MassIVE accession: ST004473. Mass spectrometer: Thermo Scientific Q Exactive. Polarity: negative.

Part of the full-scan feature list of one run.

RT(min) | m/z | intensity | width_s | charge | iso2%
4.09 | 409.093 | 1.6e5 | 6 | - | -
4.09 | 267.091 | 1.5e5 | 7 | - | -
4.09 | 313.095 | 1.5e5 | 6 | - | -
4.09 | 214.072 | 1.5e5 | 6 | - | -
4.09 | 144.111 | 1.3e5 | 15 | - | -
4.09 | 207.089 | 1.2e5 | 6 | - | -
4.09 | 165.056 | 1.1e5 | 8 | - | -
4.09 | 250.049 | 1.1e5 | 6 | - | -
4.09 | 762.509 | 1.0e5 | 6 | 1 | -
4.09 | 283.192 | 1.0e5 | 6 | - | -
4.09 | 185.118 | 1.0e5 | 7 | - | -
4.09 | 257.052 | 9.9e4 | 7 | - | -
4.09 | 213.150 | 9.8e4 | 7 | - | -
4.09 | 199.134 | 9.1e4 | 9 | - | -
4.09 | 116.080 | 7.9e4 | 54 | - | -
4.09 | 209.046 | 7.7e4 | 7 | - | -
4.09 | 140.035 | 7.6e4 | 6 | - | -
4.09 | 285.208 | 7.4e4 | 6 | - | -
4.09 | 128.072 | 7.1e4 | 7 | - | -
4.09 | 243.028 | 7.1e4 | 10 | - | -
4.09 | 187.134 | 7.0e4 | 7 | - | -
4.09 | 150.056 | 6.9e4 | 11 | - | -
4.09 | 155.083 | 6.7e4 | 6 | - | -
4.09 | 373.116 | 6.7e4 | 6 | - | -
4.09 | 161.036 | 6.6e4 | 21 | - | -
4.09 | 411.090 | 5.8e4 | 6 | - | -
4.09 | 168.057 | 5.8e4 | 19 | - | -
4.09 | 313.239 | 5.6e4 | 7 | - | -
4.09 | 122.025 | 5.0e4 | 63 | - | -
4.09 | 186.067 | 3.6e4 | 13 | - | -
4.09 | 121.072 | 3.3e4 | 39 | - | -
4.09 | 211.134 | 3.3e4 | 57 | - | -
4.11 | 113.055 | 3.1e5 | 72 | - | -
4.11 | 85.029 | 2.7e5 | 16 | - | -
4.11 | 165.078 | 2.3e5 | 7 | - | -
4.11 | 156.030 | 1.9e5 | 6 | - | -
4.11 | 98.025 | 1.4e5 | 59 | - | -
4.11 | 218.094 | 1.3e5 | 26 | - | -
4.11 | 154.051 | 1.3e5 | 6 | - | -
4.11 | 137.083 | 1.2e5 | 9 | - | -
4.11 | 124.040 | 1.0e5 | 7 | - | -
4.11 | 184.052 | 1.0e5 | 13 | - | -
4.11 | 122.072 | 9.7e4 | 6 | - | -
4.11 | 94.030 | 7.8e4 | 21 | - | -
4.11 | 181.073 | 7.7e4 | 6 | - | -
4.11 | 215.015 | 6.8e4 | 9 | - | -
4.11 | 738.509 | 6.2e4 | 7 | - | -
4.11 | 790.541 | 5.4e4 | 6 | - | -
4.11 | 108.057 | 5.1e4 | 7 | - | -
4.11 | 136.077 | 4.7e4 | 7 | - | -
4.11 | 111.009 | 4.0e4 | 22 | - | -
4.11 | 297.135 | 3.5e4 | 6 | - | -
4.13 | 135.895 | 2.1e5 | 19 | - | -
4.13 | 816.532 | 7.6e4 | 7 | - | -
4.13 | 868.607 | 7.6e4 | 7 | 1 | -
4.13 | 844.564 | 7.3e4 | 7 | 1 | -
4.13 | 840.577 | 6.6e4 | 6 | - | -
4.16 | 179.038 | 2.5e5 | 57 | - | -
4.16 | 342.080 | 1.9e5 | 9 | - | -
4.16 | 137.892 | 7.1e4 | 19 | - | -
4.16 | 115.004 | 6.6e4 | 21 | - | -
4.16 | 344.077 | 5.9e4 | 7 | - | -
4.16 | 95.976 | 4.8e4 | 25 | - | -
4.16 | 279.093 | 4.0e4 | 6 | - | -
4.16 | 99.009 | 3.4e4 | 37 | - | -
4.16 | 306.104 | 3.4e4 | 9 | - | -
4.18 | 76.970 | 3.1e5 | 22 | - | -
4.18 | 312.909 | 2.4e5 | 15 | 1 | 39
4.18 | 95.980 | 1.6e5 | 22 | - | -
4.18 | 96.977 | 1.1e5 | 19 | - | -
4.18 | 172.958 | 1.0e5 | 15 | - | -
4.18 | 99.007 | 8.8e4 | 27 | - | -
4.18 | 154.948 | 8.5e4 | 13 | - | -
4.18 | 250.982 | 8.3e4 | 12 | - | -
4.18 | 193.108 | 7.4e4 | 6 | - | -
4.18 | 194.906 | 7.3e4 | 25 | - | -
4.18 | 300.968 | 7.0e4 | 15 | - | -
4.18 | 209.934 | 6.6e4 | 13 | - | -
4.18 | 311.913 | 5.7e4 | 13 | - | -
4.18 | 221.053 | 5.2e4 | 13 | - | -
4.18 | 816.576 | 4.7e4 | 7 | - | -
4.18 | 792.533 | 4.6e4 | 6 | - | -
4.18 | 120.017 | 4.6e4 | 29 | - | -
4.18 | 232.925 | 4.6e4 | 25 | - | -
4.18 | 235.954 | 4.1e4 | 12 | - | -
4.18 | 120.057 | 3.9e4 | 56 | - | -
4.18 | 286.912 | 3.6e4 | 15 | - | -
4.18 | 196.994 | 3.5e4 | 26 | - | -
4.18 | 123.057 | 3.3e4 | 46 | - | -
4.21 | 210.932 | 2.9e5 | 15 | - | -
4.21 | 173.004 | 2.8e5 | 10 | - | -
4.21 | 187.051 | 2.3e5 | 9 | - | -
4.21 | 119.947 | 2.1e5 | 13 | - | -
4.21 | 132.900 | 9.1e4 | 19 | - | -
4.21 | 74.962 | 7.1e4 | 18 | - | -
4.21 | 132.057 | 3.7e4 | 25 | - | -
4.23 | 225.026 | 5.2e4 | 15 | - | -
4.23 | 107.036 | 4.9e4 | 15 | - | -
4.23 | 136.991 | 4.2e4 | 35 | - | -
4.23 | 92.957 | 4.2e4 | 52 | - | -
4.26 | 98.967 | 3.0e5 | 41 | - | -
4.26 | 130.957 | 2.3e5 | 19 | - | -
4.26 | 132.954 | 9.4e4 | 18 | - | -
4.26 | 236.033 | 6.1e4 | 12 | - | -
4.26 | 210.843 | 3.9e4 | 13 | - | -
4.28 | 258.921 | 3.4e5 | 19 | - | -
4.28 | 181.062 | 3.0e5 | 7 | - | -
4.28 | 276.978 | 2.1e5 | 15 | 1 | 33
4.28 | 128.999 | 1.7e5 | 40 | - | -
4.28 | 276.932 | 1.5e5 | 23 | - | -
4.28 | 329.923 | 1.4e5 | 19 | - | -
4.28 | 150.887 | 1.3e5 | 16 | - | -
4.28 | 152.884 | 1.3e5 | 18 | - | -
4.28 | 257.925 | 8.3e4 | 22 | - | -
4.28 | 222.991 | 5.8e4 | 16 | - | -
4.28 | 259.921 | 5.2e4 | 19 | - | -
4.28 | 166.984 | 5.1e4 | 41 | - | -
4.28 | 254.939 | 4.2e4 | 41 | - | -
4.28 | 275.982 | 4.2e4 | 15 | - | -
4.28 | 268.801 | 4.1e4 | 13 | - | -
4.28 | 275.936 | 3.7e4 | 22 | - | -
4.28 | 151.061 | 3.7e4 | 62 | - | -
4.28 | 88.049 | 3.3e4 | 65 | - | -
4.31 | 130.996 | 1.1e5 | 41 | - | -
4.31 | 252.055 | 9.2e4 | 47 | - | -
4.31 | 92.899 | 4.4e4 | 25 | - | -
4.31 | 220.971 | 4.3e4 | 50 | - | -
4.33 | 78.986 | 3.6e4 | 9 | - | -
4.36 | 442.144 | 1.3e5 | 7 | 1 | 30
4.36 | 252.942 | 1.0e5 | 63 | - | -
4.36 | 406.427 | 9.5e4 | 9 | - | -
4.36 | 478.121 | 6.1e4 | 9 | - | -
4.36 | 586.125 | 4.7e4 | 9 | - | -
4.36 | 535.118 | 3.4e4 | 9 | - | -
4.38 | 531.124 | 1.2e5 | 10 | 1 | 94
4.38 | 405.906 | 1.1e5 | 10 | 1 | -
4.38 | 86.025 | 8.4e4 | 65 | - | -
4.38 | 406.433 | 6.0e4 | 9 | - | -
4.38 | 174.964 | 5.4e4 | 57 | - | -
4.38 | 378.137 | 5.3e4 | 9 | - | -
4.38 | 480.118 | 3.7e4 | 10 | - | -
4.43 | 234.981 | 9.5e4 | 175 | - | -
4.45 | 216.078 | 1.3e5 | 40 | - | -
4.48 | 80.965 | 1.2e5 | 117 | - | -
4.48 | 118.001 | 9.4e4 | 75 | - | -
4.50 | 172.088 | 1.9e5 | 41 | 1 | -
4.50 | 171.004 | 7.8e4 | 65 | - | -
4.53 | 124.052 | 2.1e5 | 10 | - | -
4.53 | 226.005 | 6.6e4 | 54 | - | -
4.53 | 202.929 | 5.1e4 | 63 | - | -
4.55 | 224.008 | 1.4e5 | 53 | - | -
4.55 | 116.004 | 1.4e5 | 86 | - | -
4.55 | 222.011 | 1.1e5 | 51 | - | -
4.55 | 220.179 | 7.3e4 | 96 | - | -
4.58 | 237.003 | 4.7e4 | 126 | - | -
4.58 | 118.970 | 4.0e4 | 107 | - | -
4.58 | 74.025 | 3.8e4 | 21 | - | -
4.60 | 205.062 | 2.9e5 | 10 | 1 | -
4.60 | 169.007 | 8.7e4 | 71 | - | -
4.60 | 184.000 | 4.6e4 | 114 | - | -
4.60 | 242.177 | 3.9e4 | 38 | - | -
4.62 | 187.051 | 9.6e4 | 12 | - | -
4.62 | 241.039 | 4.9e4 | 7 | - | -
4.70 | 109.041 | 1.5e5 | 44 | - | -
4.72 | 148.041 | 3.4e5 | 146 | - | -
4.72 | 136.041 | 5.6e4 | 19 | - | -
4.72 | 182.003 | 4.6e4 | 74 | - | -
4.85 | 158.046 | 2.0e5 | 12 | - | -
4.92 | 305.115 | 5.5e4 | 18 | - | -
4.92 | 373.099 | 3.3e4 | 19 | - | -
4.94 | 184.062 | 7.8e4 | 24 | - | -
4.97 | 335.126 | 1.8e5 | 24 | 1 | -
4.97 | 283.084 | 4.3e4 | 32 | - | -
4.99 | 371.102 | 8.4e4 | 22 | - | -
4.99 | 370.001 | 3.5e4 | 40 | - | -
5.04 | 677.999 | 3.6e4 | 16 | - | -
5.24 | 70.965 | 3.6e4 | 12 | - | -
5.24 | 141.030 | 3.4e4 | 12 | - | -
5.26 | 947.009 | 3.6e4 | 32 | - | -
5.36 | 70.927 | 4.7e4 | 41 | - | -
5.36 | 140.922 | 4.6e4 | 43 | - | -
5.36 | 463.656 | 3.4e4 | 7 | - | -
5.39 | 349.997 | 3.6e4 | 76 | - | -
5.39 | 676.335 | 3.6e4 | 13 | - | -
5.53 | 649.499 | 3.5e4 | 32 | - | -
5.56 | 142.919 | 5.5e4 | 23 | - | -
5.58 | 301.108 | 6.3e4 | 34 | - | -
5.58 | 928.342 | 3.3e4 | 31 | - | -
5.65 | 730.669 | 4.2e4 | 35 | - | -
5.68 | 333.110 | 4.6e4 | 33 | - | -
5.68 | 180.947 | 3.6e4 | 82 | - | -
5.70 | 335.126 | 1.5e5 | 31 | - | -
5.70 | 371.102 | 6.9e4 | 29 | - | -
5.70 | 820.339 | 3.8e4 | 10 | - | -
5.70 | 373.099 | 3.3e4 | 18 | - | -
5.73 | 942.682 | 3.9e4 | 28 | - | -
5.75 | 379.491 | 3.3e4 | 12 | - | -
5.77 | 768.669 | 3.6e4 | 16 | - | -
5.77 | 586.665 | 3.6e4 | 22 | - | -
5.80 | 567.000 | 3.8e4 | 59 | - | -
5.82 | 870.680 | 4.8e4 | 38 | - | -
5.82 | 498.658 | 4.3e4 | 12 | - | -
5.82 | 925.013 | 3.7e4 | 12 | - | -
5.82 | 948.007 | 3.6e4 | 50 | - | -
5.85 | 919.508 | 4.0e4 | 20 | - | -
5.85 | 732.999 | 3.8e4 | 35 | - | -
5.87 | 728.672 | 4.7e4 | 19 | - | -
5.87 | 702.503 | 4.0e4 | 35 | - | -
5.92 | 978.683 | 4.9e4 | 10 | - | -
5.92 | 499.324 | 4.5e4 | 10 | - | -
5.94 | 696.332 | 4.2e4 | 18 | - | -
5.94 | 639.001 | 3.8e4 | 22 | - | -
5.94 | 982.011 | 3.7e4 | 20 | - | -
5.94 | 534.326 | 3.6e4 | 12 | - | -
5.94 | 656.670 | 3.4e4 | 12 | - | -
5.97 | 942.683 | 5.2e4 | 9 | - | -
5.97 | 837.675 | 5.1e4 | 29 | - | -
5.97 | 395.275 | 4.9e4 | 98 | - | -
5.97 | 703.502 | 4.4e4 | 39 | - | -
5.97 | 677.999 | 4.4e4 | 48 | - | -
5.97 | 478.661 | 3.7e4 | 13 | - | -
5.97 | 890.011 | 3.6e4 | 12 | - | -
5.97 | 693.670 | 3.5e4 | 25 | - | -
5.99 | 916.513 | 5.6e4 | 50 | - | -
5.99 | 918.510 | 5.6e4 | 41 | - | -
5.99 | 892.008 | 4.1e4 | 25 | - | -
6.02 | 379.491 | 3.9e4 | 10 | - | -
6.04 | 836.344 | 3.9e4 | 9 | - | -
6.07 | 141.973 | 4.6e4 | 54 | - | -
6.09 | 661.330 | 4.9e4 | 38 | - | -
6.09 | 585.999 | 4.0e4 | 20 | - | -
6.14 | 248.080 | 6.4e4 | 56 | - | -
6.14 | 835.509 | 4.7e4 | 27 | - | -
6.16 | 729.005 | 6.5e4 | 45 | - | -
6.16 | 604.331 | 5.1e4 | 7 | - | -
6.16 | 943.348 | 5.1e4 | 39 | - | -
6.16 | 494.484 | 4.4e4 | 23 | - | -
6.19 | 365.247 | 9.4e4 | 113 | - | -
6.19 | 928.342 | 6.3e4 | 35 | - | -
6.19 | 755.507 | 5.1e4 | 81 | - | -
6.19 | 839.504 | 4.8e4 | 29 | - | -
6.21 | 555.323 | 5.6e4 | 32 | - | -
6.23 | 203.043 | 1.4e5 | 37 | - | -
6.23 | 623.331 | 5.9e4 | 7 | - | -
6.23 | 702.502 | 4.9e4 | 16 | - | -
6.23 | 499.989 | 4.8e4 | 23 | - | -
6.23 | 566.999 | 4.5e4 | 26 | - | -
6.23 | 340.204 | 3.7e4 | 14 | - | -
6.26 | 140.922 | 8.9e4 | 66 | - | -
6.26 | 167.997 | 8.5e4 | 37 | - | -
6.26 | 819.007 | 5.8e4 | 38 | - | -
6.26 | 169.087 | 3.4e4 | 14 | - | -
6.28 | 161.047 | 6.6e4 | 24 | - | -
6.28 | 227.087 | 6.6e4 | 17 | - | -
6.28 | 205.040 | 5.0e4 | 34 | - | -
6.28 | 759.501 | 4.0e4 | 40 | - | -
6.28 | 139.060 | 3.5e4 | 20 | - | -
6.28 | 149.997 | 3.4e4 | 10 | - | -
6.31 | 168.136 | 7.9e4 | 40 | - | -
6.31 | 704.500 | 4.6e4 | 65 | - | -
6.33 | 108.046 | 1.2e5 | 44 | - | -
6.35 | 512.998 | 3.8e4 | 10 | - | -
6.38 | 804.668 | 5.7e4 | 24 | - | -
6.40 | 106.041 | 3.2e5 | 9 | - | -
6.40 | 393.279 | 1.1e5 | 125 | - | -
6.40 | 620.003 | 4.9e4 | 83 | - | -
6.40 | 349.997 | 3.7e4 | 16 | - | -
6.40 | 136.040 | 3.6e4 | 11 | - | -
6.42 | 243.082 | 1.6e5 | 57 | - | -
6.42 | 836.509 | 7.8e4 | 47 | - | -
6.42 | 656.670 | 5.8e4 | 23 | - | -
6.42 | 758.502 | 5.3e4 | 71 | - | -
6.42 | 144.067 | 3.9e4 | 7 | - | -
6.45 | 641.665 | 1.5e5 | 9 | - | -
6.45 | 728.672 | 6.6e4 | 14 | - | -
6.45 | 367.244 | 4.8e4 | 94 | - | -
6.45 | 799.343 | 4.7e4 | 51 | - | -
6.45 | 463.488 | 4.1e4 | 13 | - | -
6.45 | 608.326 | 4.1e4 | 14 | - | -
6.47 | 461.659 | 9.4e4 | 41 | - | -
6.47 | 979.348 | 8.6e4 | 16 | - | -
6.47 | 372.305 | 7.1e4 | 119 | - | -
6.47 | 891.009 | 6.2e4 | 54 | - | -
6.47 | 121.053 | 4.8e4 | 26 | - | -
6.47 | 840.503 | 3.9e4 | 16 | - | -
6.50 | 494.484 | 5.1e4 | 23 | - | -
6.52 | 749.003 | 5.9e4 | 14 | - | -
6.54 | 142.918 | 8.6e4 | 61 | - | -
6.54 | 764.008 | 6.9e4 | 43 | - | -
6.54 | 215.071 | 6.2e4 | 19 | - | -
6.54 | 179.094 | 5.4e4 | 10 | - | -
6.57 | 165.078 | 2.4e5 | 19 | - | -
6.57 | 464.321 | 1.3e5 | 31 | - | -
6.57 | 982.010 | 7.0e4 | 13 | - | -
6.57 | 478.661 | 5.7e4 | 14 | - | -
6.57 | 679.663 | 4.8e4 | 10 | - | -
6.57 | 142.051 | 4.0e4 | 11 | - | -
6.59 | 293.176 | 1.4e5 | 47 | - | -
6.59 | 502.320 | 7.5e4 | 59 | - | -
6.59 | 756.506 | 6.1e4 | 90 | - | -
6.59 | 890.511 | 5.8e4 | 13 | - | -
6.59 | 644.328 | 5.8e4 | 16 | - | -
6.59 | 323.012 | 5.6e4 | 40 | - | -
6.59 | 89.043 | 5.5e4 | 37 | - | -
6.59 | 703.503 | 5.5e4 | 24 | - | -
6.62 | 183.061 | 3.2e5 | 47 | - | -
6.62 | 748.337 | 7.0e4 | 14 | - | -
6.62 | 589.993 | 6.0e4 | 23 | - | -
6.62 | 163.040 | 4.1e4 | 13 | - | -
6.62 | 137.024 | 4.0e4 | 6 | - | -
6.64 | 201.055 | 4.0e5 | 20 | 1 | 41
6.64 | 70.927 | 9.1e4 | 66 | - | -
6.64 | 917.012 | 5.6e4 | 29 | - | -
6.64 | 946.508 | 4.6e4 | 13 | - | -
6.66 | 918.509 | 7.9e4 | 23 | - | -
6.66 | 835.510 | 6.3e4 | 23 | - | -
6.66 | 942.683 | 5.2e4 | 16 | - | -
6.69 | 782.341 | 1.4e5 | 40 | - | -
6.69 | 137.083 | 7.5e4 | 21 | - | -
6.69 | 585.998 | 6.7e4 | 32 | - | -
6.69 | 187.039 | 6.2e4 | 50 | - | -
6.71 | 465.652 | 8.1e4 | 20 | - | -
6.71 | 947.008 | 6.5e4 | 69 | - | -
6.71 | 89.997 | 4.2e4 | 82 | - | -
6.74 | 819.673 | 7.0e4 | 69 | - | -
6.74 | 219.141 | 6.3e4 | 43 | - | -
6.74 | 804.669 | 6.3e4 | 14 | - | -
6.74 | 194.066 | 4.9e4 | 97 | - | -
6.76 | 800.675 | 1.6e5 | 20 | - | -
6.76 | 587.330 | 1.5e5 | 20 | - | -
6.76 | 639.668 | 1.0e5 | 30 | - | -
6.76 | 497.992 | 7.8e4 | 34 | - | -
6.76 | 534.992 | 6.2e4 | 13 | - | -
6.76 | 769.332 | 4.7e4 | 21 | - | -
6.78 | 518.989 | 1.4e5 | 85 | - | -
6.78 | 838.506 | 1.3e5 | 37 | 1 | -
6.78 | 606.994 | 1.1e5 | 33 | - | -
6.78 | 944.678 | 9.2e4 | 29 | - | -
6.78 | 179.035 | 5.1e4 | 7 | - | -
6.78 | 221.053 | 4.4e4 | 19 | - | -
6.81 | 516.659 | 3.0e5 | 46 | - | -
6.81 | 218.934 | 6.7e4 | 44 | - | -
6.83 | 499.990 | 7.0e4 | 20 | - | -
6.85 | 696.000 | 3.5e5 | 69 | - | -
6.85 | 697.331 | 2.1e5 | 44 | - | -
6.85 | 835.344 | 1.7e5 | 20 | - | -
6.85 | 781.675 | 1.3e5 | 39 | - | -
6.85 | 834.012 | 1.2e5 | 30 | - | -
6.85 | 925.678 | 9.3e4 | 16 | - | -
6.85 | 221.042 | 8.4e4 | 42 | - | -
6.85 | 357.482 | 8.2e4 | 57 | - | -
6.88 | 837.342 | 2.8e5 | 46 | - | -
6.88 | 241.031 | 1.6e5 | 14 | - | -
6.88 | 872.011 | 1.4e5 | 20 | - | -
6.88 | 786.336 | 1.4e5 | 30 | - | -
6.88 | 519.321 | 1.2e5 | 17 | - | -
6.88 | 657.335 | 1.0e5 | 34 | - | -
6.88 | 870.679 | 9.3e4 | 29 | - | -
6.88 | 236.046 | 5.1e4 | 7 | - | -
6.90 | 553.326 | 2.6e5 | 40 | - | -
6.90 | 462.324 | 1.4e5 | 37 | - | -
6.90 | 640.334 | 1.4e5 | 34 | - | -
6.90 | 729.338 | 9.6e4 | 54 | - | -
6.90 | 149.024 | 7.3e4 | 37 | - | -
6.90 | 495.662 | 7.2e4 | 29 | - | -
6.90 | 799.343 | 6.7e4 | 24 | - | -
6.90 | 904.759 | 5.9e4 | 14 | - | -
6.90 | 948.008 | 5.4e4 | 7 | - | -
6.90 | 821.670 | 5.0e4 | 7 | - | -
6.93 | 783.007 | 3.6e5 | 16 | - | -
6.93 | 517.324 | 2.5e5 | 57 | - | -
6.93 | 692.671 | 2.4e5 | 40 | - | -
6.93 | 640.999 | 2.2e5 | 21 | - | -
6.93 | 659.998 | 1.9e5 | 29 | - | -
6.93 | 595.498 | 1.8e5 | 110 | - | -
6.93 | 587.996 | 1.8e5 | 14 | - | -
6.93 | 873.343 | 1.5e5 | 19 | - | -
6.93 | 692.005 | 1.3e5 | 41 | - | -
6.93 | 408.656 | 1.1e5 | 19 | - | -
6.93 | 589.327 | 1.1e5 | 11 | - | -
6.93 | 927.010 | 1.0e5 | 40 | - | -
6.93 | 678.332 | 1.0e5 | 50 | - | -
6.93 | 728.006 | 9.0e4 | 14 | - | -
6.93 | 916.512 | 8.7e4 | 14 | - | -
6.93 | 981.345 | 8.1e4 | 21 | - | -
6.93 | 622.666 | 8.1e4 | 20 | - | -
6.93 | 392.319 | 8.0e4 | 43 | - | -
6.93 | 944.513 | 7.0e4 | 31 | - | -
6.93 | 252.055 | 6.9e4 | 6 | - | -
6.93 | 836.343 | 6.7e4 | 23 | - | -
6.93 | 931.259 | 6.6e4 | 16 | 2 | -
6.93 | 978.017 | 6.4e4 | 40 | - | -
6.93 | 243.028 | 5.6e4 | 7 | - | -
6.93 | 748.337 | 5.0e4 | 9 | - | -
6.93 | 521.984 | 4.1e4 | 19 | - | -
6.95 | 496.994 | 3.2e5 | 50 | - | -
6.95 | 551.994 | 2.8e5 | 24 | - | -
6.95 | 836.676 | 2.7e5 | 53 | 1 | 96
6.95 | 785.004 | 2.6e5 | 57 | 1 | 49
6.95 | 446.654 | 2.3e5 | 41 | - | -
